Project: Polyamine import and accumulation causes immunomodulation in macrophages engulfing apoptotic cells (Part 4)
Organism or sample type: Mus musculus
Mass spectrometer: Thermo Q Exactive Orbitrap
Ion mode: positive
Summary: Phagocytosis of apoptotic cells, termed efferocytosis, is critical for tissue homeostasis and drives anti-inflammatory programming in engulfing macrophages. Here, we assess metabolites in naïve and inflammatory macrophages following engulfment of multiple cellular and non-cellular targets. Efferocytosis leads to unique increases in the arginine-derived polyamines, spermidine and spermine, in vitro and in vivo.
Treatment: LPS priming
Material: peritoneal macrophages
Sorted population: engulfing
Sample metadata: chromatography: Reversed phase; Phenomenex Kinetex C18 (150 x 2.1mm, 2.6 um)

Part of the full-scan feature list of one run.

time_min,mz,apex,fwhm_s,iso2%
4.07,112.520,6.7e5,8,-
4.07,300.920,4.6e5,24,-
4.07,225.986,3.0e5,10,-
4.07,390.836,1.8e5,20,-
4.07,129.066,1.1e5,4,-
4.08,182.977,8.3e5,11,-
4.08,102.128,2.6e5,15,-
4.08,136.530,2.1e5,6,-
4.08,85.068,1.2e5,1,-
4.08,461.813,1.2e5,3,-
4.08,154.985,6.4e5,6,-
4.08,209.946,6.2e5,25,-
4.08,96.961,4.8e5,26,-
4.08,143.039,4.3e5,24,-
4.08,199.997,1.8e5,4,-
4.08,113.960,1.3e5,3,-
4.09,322.883,1.5e5,2,-
4.09,433.818,1.5e5,4,-
4.09,327.881,1.5e5,9,-
4.09,245.993,2.7e5,9,-
4.09,235.972,1.7e5,9,-
4.10,355.875,4.2e5,19,-
4.10,214.003,2.6e5,14,-
4.10,211.003,2.5e5,12,-
4.10,195.122,1.4e5,5,-
4.10,253.026,1.3e5,16,-
4.10,101.060,1.0e5,4,-
4.10,299.912,1.1e6,13,-
4.10,168.484,8.2e5,11,-
4.10,302.895,3.4e5,11,-
4.10,113.518,1.8e5,2,-
4.11,90.507,1.1e6,10,-
4.11,217.998,8.4e5,12,-
4.11,294.862,6.9e5,16,-
4.11,167.982,4.5e5,16,-
4.11,190.993,3.6e5,16,-
4.11,127.967,2.1e5,17,-
4.11,297.917,1.6e5,13,-
4.11,242.998,2.6e5,13,-
4.11,220.935,2.5e5,7,-
4.11,449.813,2.3e5,14,-
4.11,234.005,1.5e5,27,-
4.11,138.980,1.4e5,2,-
4.12,332.922,1.8e5,19,-
4.13,172.152,1.2e5,3,-
4.13,170.469,2.6e5,9,-
4.13,228.986,2.4e5,10,-
4.13,113.960,2.2e5,17,-
4.13,167.154,1.3e5,2,-
4.14,137.987,1.4e6,26,-
4.14,197.992,1.3e6,13,-
4.14,404.815,8.4e5,16,-
4.14,153.011,7.4e5,13,-
4.14,197.000,3.7e5,32,-
4.14,190.003,2.7e5,12,-
4.14,210.488,2.7e5,8,-
4.14,274.901,2.3e5,19,-
4.14,402.820,2.0e5,18,-
4.14,166.097,1.5e5,9,-
4.14,133.520,1.3e5,2,-
4.14,170.977,1.3e5,2,-
4.14,218.983,1.2e5,6,-
4.14,333.917,1.1e5,1,-
4.15,147.970,5.5e5,13,-
4.15,159.965,2.9e5,10,-
4.15,156.976,2.6e5,11,-
4.15,117.935,2.2e5,23,-
4.15,271.894,1.4e5,9,-
4.15,217.953,1.3e5,5,-
4.15,102.038,1.2e5,3,-
4.15,90.009,8.2e5,12,-
4.15,95.044,1.0e5,3,-
4.16,111.985,8.8e5,20,-
4.16,232.998,5.1e5,15,-
4.16,251.023,3.4e5,18,-
4.16,185.114,2.7e5,32,-
4.16,277.964,2.4e5,13,-
4.16,260.924,1.7e5,18,-
4.16,396.953,1.2e5,4,-
4.16,296.859,2.7e5,14,-
4.16,118.065,2.6e5,27,-
4.16,275.888,2.1e5,16,-
4.16,103.032,1.4e5,3,-
4.16,238.927,1.3e5,5,-
4.17,169.997,5.0e5,15,-
4.17,168.993,1.5e5,7,-
4.17,127.544,1.4e5,3,-
4.17,122.060,1.0e5,6,-
4.18,288.918,2.4e5,14,-
4.18,175.012,2.3e5,10,-
4.18,326.873,1.4e5,12,-
4.18,349.017,8.3e5,19,-
4.18,182.977,6.3e5,3,-
4.18,303.883,5.9e5,13,-
4.18,258.885,3.2e5,14,-
4.18,189.959,2.7e5,15,-
4.18,489.968,2.2e5,12,-
4.18,424.948,1.9e5,14,-
4.18,435.813,1.8e5,11,-
4.18,297.029,1.7e5,13,-
